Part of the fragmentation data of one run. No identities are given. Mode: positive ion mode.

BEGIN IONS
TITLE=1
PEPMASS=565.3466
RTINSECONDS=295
122.096 24
148.075 14
149.085 19
150.093 15
180.101 67
245.168 17
261.163 16
262.163 10
273.159 23
275.181 14
291.169 100
292.176 19
440.253 17
563.361 11
END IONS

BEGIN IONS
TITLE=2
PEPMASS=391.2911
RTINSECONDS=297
145.101 21
147.115 26
161.132 15
175.148 14
187.149 16
199.147 17
201.163 35
213.165 15
215.179 100
216.184 15
309.258 44
327.269 56
337.253 19
355.263 40
END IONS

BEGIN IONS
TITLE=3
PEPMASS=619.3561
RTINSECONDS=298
148.073 11
202.084 60
315.168 100
316.171 17
327.169 26
393.972 14
413.979 10
415.974 9
455.988 13
475.994 17
477.990 28
540.007 75
558.018 26
619.347 13
END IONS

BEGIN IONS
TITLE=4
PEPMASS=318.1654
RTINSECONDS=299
110.094 7
120.081 8
123.044 8
138.088 8
145.105 6
162.092 5
179.025 5
180.103 100
181.106 9
184.121 5
206.051 17
207.049 8
224.061 22
242.069 62
END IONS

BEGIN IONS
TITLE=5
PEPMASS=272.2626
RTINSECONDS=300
104.068 13
135.043 4
152.078 5
187.133 5
254.247 6
272.260 100
END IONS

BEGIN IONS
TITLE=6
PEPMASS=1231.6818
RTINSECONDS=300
155.072 24
156.074 7
180.101 7
199.099 5
205.110 5
213.112 6
349.145 7
367.150 9
456.221 14
510.232 46
511.233 12
635.312 100
636.312 41
637.327 6
END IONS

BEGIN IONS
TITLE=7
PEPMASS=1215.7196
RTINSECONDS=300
141.054 6
155.071 18
159.064 8
173.082 9
180.104 11
202.082 7
205.105 11
274.096 6
315.166 49
316.172 24
327.168 31
619.269 7
619.345 100
620.351 31
END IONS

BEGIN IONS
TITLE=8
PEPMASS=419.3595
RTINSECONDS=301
107.085 9
109.098 16
121.100 14
135.115 11
145.100 10
147.116 12
149.131 11
161.131 15
187.147 14
215.181 12
263.082 100
281.094 23
283.240 11
309.083 16
END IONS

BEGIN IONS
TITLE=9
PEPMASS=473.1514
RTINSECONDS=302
105.069 2
145.101 3
147.115 2
149.131 3
191.106 2
197.140 3
208.062 3
253.187 3
296.214 2
361.142 9
397.272 2
445.115 2
446.113 2
473.146 100
END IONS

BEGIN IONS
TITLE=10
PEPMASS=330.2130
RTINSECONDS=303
112.073 10
123.043 28
131.049 10
157.065 16
170.151 9
173.061 8
175.039 9
185.058 9
186.217 15
188.166 14
195.051 8
201.089 7
243.062 8
328.319 100
END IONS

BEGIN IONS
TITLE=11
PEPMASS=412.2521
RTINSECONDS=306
111.117 19
147.112 13
155.008 31
173.019 12
173.140 13
187.146 16
198.047 13
202.182 12
240.230 36
255.208 17
271.228 100
272.215 17
317.200 12
412.251 24
END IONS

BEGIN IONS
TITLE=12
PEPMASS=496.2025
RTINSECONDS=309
165.090 16
189.078 10
205.116 11
230.115 10
256.124 24
258.140 100
259.141 13
270.138 30
272.157 28
273.162 10
300.148 53
418.209 21
460.180 10
494.286 10
END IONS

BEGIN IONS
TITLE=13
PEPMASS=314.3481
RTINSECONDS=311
83.087 12
109.101 16
119.087 18
145.099 12
172.173 15
174.183 100
184.077 12
185.084 13
186.221 83
187.228 14
225.200 12
312.336 11
END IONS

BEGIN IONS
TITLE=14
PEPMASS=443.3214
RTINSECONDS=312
105.070 8
123.081 12
145.103 13
147.116 9
151.076 100
152.078 17
165.086 8
177.091 9
191.074 12
191.105 48
192.112 13
203.182 8
205.133 8
215.173 9
END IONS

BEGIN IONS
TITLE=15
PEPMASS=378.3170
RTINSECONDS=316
95.058 12
209.130 5
218.127 6
275.174 6
292.202 14
293.189 9
302.187 16
305.295 100
306.298 15
332.307 38
333.311 7
334.321 17
335.327 4
376.259 25
END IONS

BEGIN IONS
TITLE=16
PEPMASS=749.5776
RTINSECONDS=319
149.130 9
166.085 9
173.135 8
243.207 13
286.142 14
287.115 8
293.247 17
339.241 8
339.273 12
343.154 8
357.233 8
357.280 100
358.278 33
431.250 12
END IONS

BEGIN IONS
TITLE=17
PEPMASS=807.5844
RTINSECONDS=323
155.071 3
287.053 3
411.207 4
411.249 13
412.257 16
413.260 6
414.251 2
415.282 100
416.289 30
417.297 4
END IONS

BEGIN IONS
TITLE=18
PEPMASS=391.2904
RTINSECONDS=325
133.102 14
145.100 53
147.114 12
149.131 22
159.115 16
199.148 37
201.165 16
213.163 23
215.179 26
227.180 15
309.257 100
310.261 21
337.248 24
355.263 41
END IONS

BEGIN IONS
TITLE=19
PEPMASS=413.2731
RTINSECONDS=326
145.101 85
147.110 54
159.115 55
173.132 59
175.147 53
199.147 62
226.255 81
255.214 100
273.224 76
296.271 71
331.214 73
366.314 56
398.334 78
411.304 83
END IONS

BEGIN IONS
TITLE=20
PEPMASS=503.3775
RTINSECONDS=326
95.044 3
156.078 5
175.078 3
180.107 5
192.119 4
205.127 5
208.068 3
227.172 8
389.207 3
413.268 3
447.238 14
465.257 15
501.357 5
503.370 100
END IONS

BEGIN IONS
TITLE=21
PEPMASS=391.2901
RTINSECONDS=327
145.101 58
147.116 17
149.131 21
159.116 16
199.148 29
201.163 22
213.164 24
215.179 25
227.179 16
309.258 100
310.261 23
319.242 11
337.253 21
355.263 47
END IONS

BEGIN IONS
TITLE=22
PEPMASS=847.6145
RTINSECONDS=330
87.099 4
137.055 6
189.108 4
231.086 4
373.279 9
409.167 5
413.270 100
414.269 14
453.193 4
455.322 5
457.196 4
457.331 40
458.331 9
459.346 7
END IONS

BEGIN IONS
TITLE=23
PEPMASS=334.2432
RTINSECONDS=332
86.096 63
87.100 4
105.070 4
112.074 12
123.043 100
124.045 11
137.063 5
140.106 10
149.059 4
154.123 4
163.074 5
168.132 4
224.201 11
331.214 3
END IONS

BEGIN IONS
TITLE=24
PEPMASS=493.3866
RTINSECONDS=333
95.086 6
149.095 18
161.135 4
165.093 22
173.106 12
184.069 6
201.141 6
225.024 4
457.354 36
458.365 12
459.361 4
475.296 5
475.370 100
476.376 34
END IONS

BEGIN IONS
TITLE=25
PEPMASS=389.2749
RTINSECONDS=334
133.099 21
145.100 50
147.116 82
159.116 26
161.131 30
185.132 24
199.148 45
201.163 22
213.164 46
215.179 37
307.242 26
325.253 100
327.269 22
353.248 22
END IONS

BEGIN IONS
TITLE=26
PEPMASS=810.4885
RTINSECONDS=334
147.116 4
178.084 8
191.176 6
196.095 28
197.100 6
201.165 6
205.197 21
235.171 5
285.238 4
354.120 100
355.124 16
371.263 4
372.129 26
439.358 8
END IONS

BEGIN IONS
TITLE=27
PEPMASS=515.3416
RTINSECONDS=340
121.060 15
187.145 22
243.065 16
351.245 16
411.223 15
429.230 34
447.240 70
448.256 19
465.249 15
497.322 100
498.337 29
499.337 17
513.317 21
513.356 37
END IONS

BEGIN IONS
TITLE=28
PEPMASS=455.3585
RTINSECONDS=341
119.081 53
145.101 45
157.098 27
159.106 27
161.133 31
163.147 32
165.091 100
173.131 54
187.151 68
189.161 86
201.162 38
205.120 41
213.161 44
229.194 29
END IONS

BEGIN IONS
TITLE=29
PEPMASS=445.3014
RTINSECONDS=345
173.096 25
181.122 28
183.116 24
227.144 40
245.154 26
265.160 27
285.241 24
301.177 31
311.200 25
331.227 30
405.202 22
409.273 56
427.284 100
428.287 31
END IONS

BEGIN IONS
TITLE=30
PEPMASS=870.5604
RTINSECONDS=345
155.011 4
216.065 7
254.243 3
285.242 100
286.245 19
365.212 6
405.200 9
408.256 16
409.249 3
426.261 44
427.268 9
437.208 3
445.297 4
448.243 9
END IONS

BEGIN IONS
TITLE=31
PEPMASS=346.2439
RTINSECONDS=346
93.043 4
123.043 100
123.080 6
124.049 5
124.072 5
145.063 9
145.103 6
147.046 11
149.057 11
164.077 4
171.077 4
175.071 5
190.954 5
275.160 9
END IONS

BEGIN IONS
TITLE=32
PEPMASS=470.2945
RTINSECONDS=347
104.105 12
117.054 10
125.000 7
149.133 11
155.012 22
177.163 40
184.073 100
185.067 6
185.128 5
187.146 13
189.161 9
197.022 9
219.138 24
233.151 15
END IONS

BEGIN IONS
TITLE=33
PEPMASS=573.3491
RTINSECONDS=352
136.110 6
146.054 23
148.074 16
202.084 100
203.085 9
269.167 9
281.164 13
283.185 8
313.152 8
315.170 91
316.172 8
327.171 21
328.176 10
551.295 11
END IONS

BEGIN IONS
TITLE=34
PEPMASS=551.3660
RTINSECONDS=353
124.076 6
134.095 3
136.111 51
137.115 6
180.101 100
181.104 10
252.157 4
259.181 31
260.184 8
300.178 2
301.191 8
305.183 4
426.274 14
427.277 3
END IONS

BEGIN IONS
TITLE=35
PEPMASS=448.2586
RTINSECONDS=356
91.053 17
105.066 14
117.067 13
131.016 10
131.084 16
132.010 100
133.101 16
146.027 13
157.101 12
177.088 12
342.228 16
388.233 35
389.233 15
402.244 29
END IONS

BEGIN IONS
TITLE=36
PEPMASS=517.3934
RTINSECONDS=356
184.072 99
185.079 9
219.127 9
252.265 28
264.267 50
265.272 12
353.186 10
485.355 13
486.364 12
487.377 100
488.379 29
499.330 11
499.375 10
515.367 69
END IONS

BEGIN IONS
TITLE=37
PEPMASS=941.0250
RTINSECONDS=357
129.101 13
181.097 4
187.107 100
188.109 8
209.092 11
210.093 2
242.186 3
298.139 5
316.152 4
482.273 3
499.286 4
500.281 3
720.345 3
849.393 2
END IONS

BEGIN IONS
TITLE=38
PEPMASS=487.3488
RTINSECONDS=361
121.101 60
133.099 44
145.099 48
157.101 60
168.114 40
173.134 46
188.034 50
189.165 64
197.160 69
309.095 41
337.265 100
471.339 52
485.296 48
485.339 50
END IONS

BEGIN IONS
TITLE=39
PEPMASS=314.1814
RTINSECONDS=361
103.052 22
104.058 6
112.075 5
129.067 5
131.049 100
132.052 14
135.042 12
138.091 34
149.084 7
157.061 9
161.059 35
162.067 7
187.075 9
201.089 6
END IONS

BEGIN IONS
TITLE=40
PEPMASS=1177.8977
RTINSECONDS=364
339.268 6
357.278 100
358.282 25
359.285 3
375.289 17
376.293 4
767.580 2
785.590 12
786.594 6
END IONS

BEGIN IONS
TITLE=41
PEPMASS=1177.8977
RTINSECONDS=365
339.268 6
357.279 100
358.282 25
359.285 3
375.289 16
376.293 4
785.591 9
786.595 5
END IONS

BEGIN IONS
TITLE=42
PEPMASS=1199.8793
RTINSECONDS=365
415.281 100
416.285 26
417.289 3
433.292 11
434.295 3
807.573 13
808.576 6
END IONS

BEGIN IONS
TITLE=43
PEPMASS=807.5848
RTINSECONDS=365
357.279 8
358.282 2
413.267 6
415.282 100
416.285 24
417.288 3
433.292 13
434.296 3
END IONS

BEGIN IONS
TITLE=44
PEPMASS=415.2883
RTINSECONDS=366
119.086 10
121.099 8
133.102 7
135.116 7
149.132 9
161.132 8
195.137 7
203.178 6
215.178 10
221.153 10
357.278 32
358.282 7
413.265 16
415.282 100
END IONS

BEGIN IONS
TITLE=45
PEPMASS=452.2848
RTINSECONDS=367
121.098 9
135.114 8
137.057 8
149.133 8
151.074 7
177.088 8
189.160 7
215.177 7
280.264 28
311.257 100
312.261 16
337.252 8
355.262 9
357.275 7
END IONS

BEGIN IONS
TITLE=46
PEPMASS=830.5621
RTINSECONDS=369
155.013 5
198.055 2
216.062 5
268.261 7
299.258 100
300.262 15
379.227 5
422.270 21
437.194 3
440.275 40
441.277 7
END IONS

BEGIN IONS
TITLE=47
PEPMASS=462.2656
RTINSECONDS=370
165.093 16
176.993 14
195.001 35
221.119 7
228.980 7
251.029 10
299.256 76
300.265 14
308.948 8
339.249 7
401.204 13
419.218 100
420.223 19
435.179 11
END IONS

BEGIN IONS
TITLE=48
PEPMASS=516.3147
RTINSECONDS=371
104.105 51
135.120 8
146.983 20
184.073 24
185.074 8
311.257 38
312.255 8
351.254 7
457.232 100
458.236 23
459.228 8
513.345 10
514.347 7
516.310 14
END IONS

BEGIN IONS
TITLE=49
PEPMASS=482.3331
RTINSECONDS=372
86.092 8
142.946 6
149.094 8
165.093 10
184.072 100
189.129 9
203.142 7
205.123 12
299.255 6
311.261 32
312.259 6
423.187 17
435.187 6
482.334 6
END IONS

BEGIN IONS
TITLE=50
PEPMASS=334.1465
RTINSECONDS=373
121.072 5
123.078 16
151.074 100
152.078 12
177.089 5
190.101 8
191.109 8
225.044 15
226.040 12
227.024 6
246.926 6
283.037 5
334.143 5
END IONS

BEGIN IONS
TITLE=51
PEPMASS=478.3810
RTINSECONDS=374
103.039 5
104.105 100
105.108 8
132.101 28
147.114 4
149.093 8
165.094 17
181.111 4
184.076 7
189.119 5
203.101 4
205.123 14
223.206 4
478.375 85
END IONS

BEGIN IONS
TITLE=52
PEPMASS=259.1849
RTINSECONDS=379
134.096 27
136.930 18
172.951 22
186.080 21
187.124 31
188.105 25
190.962 44
200.098 21
215.117 100
229.132 41
230.140 62
243.149 31
244.157 23
259.184 29
END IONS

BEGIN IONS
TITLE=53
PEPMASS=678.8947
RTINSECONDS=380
268.265 7
299.257 100
300.260 23
301.263 7
308.942 11
422.266 10
435.185 22
453.191 23
478.224 7
515.148 15
540.183 8
555.299 6
558.186 7
571.174 19
END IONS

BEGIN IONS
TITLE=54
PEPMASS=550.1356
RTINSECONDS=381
136.930 25
172.949 25
190.961 79
192.959 24
215.992 37
228.978 71
246.985 21
417.170 27
435.179 100
436.188 29
453.188 48
477.985 24
540.012 35
541.010 19
END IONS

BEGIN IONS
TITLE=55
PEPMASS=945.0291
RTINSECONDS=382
171.111 14
183.146 17
201.123 100
213.108 14
274.090 18
299.256 18
343.137 21
371.139 64
372.139 17
484.170 14
484.220 82
485.226 21
597.312 16
877.499 17
END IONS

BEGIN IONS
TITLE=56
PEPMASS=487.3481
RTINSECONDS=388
121.100 37
149.131 51
173.127 35
187.146 53
191.178 100
203.180 26
219.136 42
233.153 87
334.240 28
335.253 31
337.270 75
484.305 43
485.291 37
485.324 38
END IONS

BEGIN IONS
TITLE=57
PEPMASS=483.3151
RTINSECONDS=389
97.058 7
123.042 7
124.995 9
151.076 26
183.080 7
184.071 66
185.075 14
191.112 8
204.114 10
205.121 9
221.156 9
233.156 11
333.237 100
334.244 16
END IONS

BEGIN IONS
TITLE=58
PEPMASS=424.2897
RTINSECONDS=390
108.043 6
164.071 3
165.090 7
191.102 4
209.070 3
231.131 4
252.268 100
253.268 28
255.211 3
270.277 28
271.282 7
322.308 17
385.349 4
406.271 5
END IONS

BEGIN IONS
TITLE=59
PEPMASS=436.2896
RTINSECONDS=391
95.086 5
98.984 9
109.099 6
121.095 4
135.114 5
138.131 5
155.010 7
264.267 100
265.271 18
282.279 39
283.281 9
362.243 9
418.282 7
436.291 5
END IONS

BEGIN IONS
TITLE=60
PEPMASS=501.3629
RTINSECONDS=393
120.966 10
135.116 11
149.099 7
195.002 27
203.105 7
323.157 9
337.273 57
338.273 10
377.259 10
439.219 8
440.219 13
457.230 100
458.231 22
499.339 32
END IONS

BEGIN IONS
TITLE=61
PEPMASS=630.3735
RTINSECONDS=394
84.078 5
95.085 5
98.980 12
144.057 7
155.009 81
162.075 100
163.078 14
164.076 6
173.020 23
229.045 21
230.044 6
241.077 6
339.291 6
469.290 6
END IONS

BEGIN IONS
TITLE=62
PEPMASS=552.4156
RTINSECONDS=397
104.107 7
151.071 7
165.090 66
166.093 14
167.067 12
177.089 9
184.067 9
425.345 8
442.368 22
443.367 8
457.319 8
516.387 100
517.386 27
534.396 21
END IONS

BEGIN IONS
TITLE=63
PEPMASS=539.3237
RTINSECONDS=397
104.105 33
146.980 16
184.074 5
216.977 3
240.100 3
337.207 4
337.272 18
439.221 2
473.193 6
474.199 2
483.245 100
484.250 8
502.325 9
503.329 3
END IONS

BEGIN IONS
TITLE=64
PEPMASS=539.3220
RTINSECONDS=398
86.095 2
104.105 43
146.980 20
184.071 7
216.978 5
240.100 3
337.205 9
337.271 17
439.217 3
473.195 10
483.246 100
484.250 6
502.324 9
503.335 2
END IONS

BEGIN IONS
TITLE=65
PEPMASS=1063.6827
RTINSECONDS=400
104.105 38
184.072 53
483.243 6
502.328 7
507.252 5
520.338 100
521.340 32
526.324 6
542.320 21
543.325 8
544.339 93
545.343 35
546.343 6
566.322 6
END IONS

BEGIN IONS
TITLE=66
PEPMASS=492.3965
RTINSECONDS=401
104.106 100
132.101 38
165.090 7
166.096 4
184.075 6
190.960 4
192.075 3
203.106 3
215.178 3
263.204 4
337.270 3
421.236 3
437.128 3
489.352 3
END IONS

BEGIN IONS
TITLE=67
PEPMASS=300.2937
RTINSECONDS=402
100.081 5
104.105 5
105.064 4
112.993 4
121.101 5
187.149 4
214.942 5
241.882 4
254.285 9
255.294 5
256.267 6
282.277 100
283.281 20
284.295 4
END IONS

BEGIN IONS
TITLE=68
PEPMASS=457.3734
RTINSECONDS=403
98.982 42
107.084 11
109.100 13
155.009 100
161.132 11
165.091 15
173.020 10
187.145 13
189.128 10
203.179 15
283.282 10
313.272 87
314.275 73
315.272 14
END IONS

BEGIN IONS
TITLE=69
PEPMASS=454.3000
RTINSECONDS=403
98.982 5
109.099 2
155.008 15
239.236 5
257.246 10
282.275 7
313.272 100
314.276 20
315.281 2
END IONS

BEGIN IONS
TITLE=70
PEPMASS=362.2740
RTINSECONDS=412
86.094 30
112.072 25
117.952 20
123.042 100
137.056 19
183.080 23
190.961 28
192.950 25
193.148 18
229.122 21
340.226 29
357.230 32
END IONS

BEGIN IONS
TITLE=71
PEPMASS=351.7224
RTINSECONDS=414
98.973 44
109.097 28
119.088 35
121.101 29
123.115 22
158.995 65
177.005 100
201.163 22
215.175 20
265.262 47
275.151 56
309.284 31
329.198 25
335.302 25
END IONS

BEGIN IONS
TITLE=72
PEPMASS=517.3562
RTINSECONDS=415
104.107 35
146.978 8
162.114 28
167.103 10
184.073 100
184.103 8
227.178 8
256.043 9
266.177 9
275.160 9
446.208 10
459.233 8
515.260 9
515.343 39
END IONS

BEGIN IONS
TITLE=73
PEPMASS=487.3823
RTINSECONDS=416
131.002 9
147.107 9
167.024 9
231.030 9
257.138 19
272.257 8
275.153 100
291.111 8
293.162 9
313.268 10
335.281 8
344.299 8
405.738 8
485.316 10
END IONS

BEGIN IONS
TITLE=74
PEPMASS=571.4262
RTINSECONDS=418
86.096 6
104.106 13
129.086 6
135.044 6
184.071 100
185.077 14
254.038 6
295.222 19
297.203 92
298.204 20
339.250 6
388.285 6
458.194 14
552.343 8
END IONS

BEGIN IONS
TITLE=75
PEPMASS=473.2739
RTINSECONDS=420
190.963 23
195.000 21
228.976 33
246.983 14
255.209 17
270.932 17
290.935 12
308.942 40
313.271 68
364.968 14
412.319 19
433.231 100
449.194 60
467.206 31
END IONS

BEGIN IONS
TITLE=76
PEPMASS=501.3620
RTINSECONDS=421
104.105 43
132.099 16
184.072 27
186.075 29
203.068 76
334.246 26
335.253 30
337.266 56
338.276 15
437.199 26
483.336 16
498.327 44
499.332 100
499.373 92
END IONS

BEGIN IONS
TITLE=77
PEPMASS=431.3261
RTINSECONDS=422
97.065 16
133.099 17
149.096 100
150.097 19
157.102 27
159.116 19
175.111 13
177.126 26
187.142 14
189.126 59
190.129 15
203.140 13
255.210 15
269.192 14
END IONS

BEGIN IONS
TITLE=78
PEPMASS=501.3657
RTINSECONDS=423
104.106 20
125.000 6
184.072 100
185.074 36
186.075 31
187.082 4
203.069 8
313.279 4
337.270 14
338.269 4
363.288 7
498.335 13
499.339 18
499.370 20
END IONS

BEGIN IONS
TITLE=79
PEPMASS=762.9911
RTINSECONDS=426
86.094 5
104.106 100
105.109 6
184.072 37
313.267 6
359.173 4
459.248 41
478.324 22
479.332 4
496.281 5
496.344 17
497.342 5
515.315 6
518.322 23
END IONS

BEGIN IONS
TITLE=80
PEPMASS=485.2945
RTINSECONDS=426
95.085 3
98.984 7
155.009 10
173.018 5
184.074 2
239.233 3
257.246 4
313.272 100
314.276 24
END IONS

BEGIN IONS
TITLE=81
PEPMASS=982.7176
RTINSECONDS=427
104.106 31
105.109 2
184.073 31
313.274 3
459.247 38
460.251 7
478.327 5
479.336 2
496.337 85
497.340 26
498.345 4
518.319 100
519.322 23
520.332 4
END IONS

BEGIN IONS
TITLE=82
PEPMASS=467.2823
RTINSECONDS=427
95.081 4
98.984 9
105.068 4
133.101 4
149.095 100
150.098 15
155.009 17
163.111 4
175.109 12
176.113 4
189.126 85
190.131 17
203.140 16
313.274 14
END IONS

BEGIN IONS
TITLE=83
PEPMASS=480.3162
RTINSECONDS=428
97.097 3
109.099 7
121.099 10
135.116 5
137.095 4
139.112 5
149.132 5
164.081 6
165.090 100
166.093 12
205.119 3
308.292 10
339.288 62
340.292 24
END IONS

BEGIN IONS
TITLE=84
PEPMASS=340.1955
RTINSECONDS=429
95.046 6
103.053 54
112.074 100
131.048 97
132.051 9
138.091 47
139.097 8
151.102 8
161.060 39
164.105 46
179.128 50
180.136 7
227.110 13
340.191 17
END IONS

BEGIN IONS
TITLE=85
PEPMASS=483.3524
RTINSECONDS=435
98.979 21
135.114 21
149.132 22
165.090 100
166.095 33
175.144 30
203.177 30
206.121 22
210.083 19
233.187 20
235.147 21
313.276 76
339.281 24
481.349 33
END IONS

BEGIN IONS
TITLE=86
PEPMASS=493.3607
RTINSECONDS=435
104.104 14
124.999 6
149.093 7
155.010 4
165.090 73
166.095 10
177.090 4
184.073 100
203.107 12
205.123 14
258.111 5
313.274 5
411.322 6
439.321 8
END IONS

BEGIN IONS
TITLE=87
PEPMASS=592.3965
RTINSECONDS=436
115.083 5
137.130 3
154.094 6
157.095 12
158.081 3
182.092 15
199.117 21
200.107 6
217.128 100
218.132 9
219.078 3
261.090 6
286.149 4
320.137 9
END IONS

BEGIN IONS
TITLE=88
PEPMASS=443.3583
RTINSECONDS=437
105.069 6
107.084 9
109.099 12
145.096 5
149.096 8
149.131 7
151.078 6
161.130 11
165.089 100
166.089 9
175.144 11
203.177 6
231.162 8
249.184 6
END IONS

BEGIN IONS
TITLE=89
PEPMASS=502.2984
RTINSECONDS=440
195.002 21
202.017 12
264.263 14
337.271 24
339.289 38
340.290 11
441.235 12
459.245 100
460.249 26
475.217 11
499.368 21
500.343 15
500.380 12
502.297 12
END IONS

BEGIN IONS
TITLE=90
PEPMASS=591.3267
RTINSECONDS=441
144.079 6
180.101 39
181.105 10
203.144 5
217.131 10
255.209 5
275.071 6
299.137 100
300.140 23
301.149 5
327.182 6
345.191 18
533.257 6
589.375 9
END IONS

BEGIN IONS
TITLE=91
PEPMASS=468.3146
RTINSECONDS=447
98.981 27
149.095 37
150.099 14
155.008 57
173.022 6
189.126 29
190.132 7
198.052 6
203.139 8
296.291 14
314.057 4
327.240 4
327.288 100
328.288 22
END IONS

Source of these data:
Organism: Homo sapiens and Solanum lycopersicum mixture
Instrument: maXis
Material: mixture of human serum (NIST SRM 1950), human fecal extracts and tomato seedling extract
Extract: 70/30 methanol/water, SPE Oasis HLB
Serum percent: 25
Data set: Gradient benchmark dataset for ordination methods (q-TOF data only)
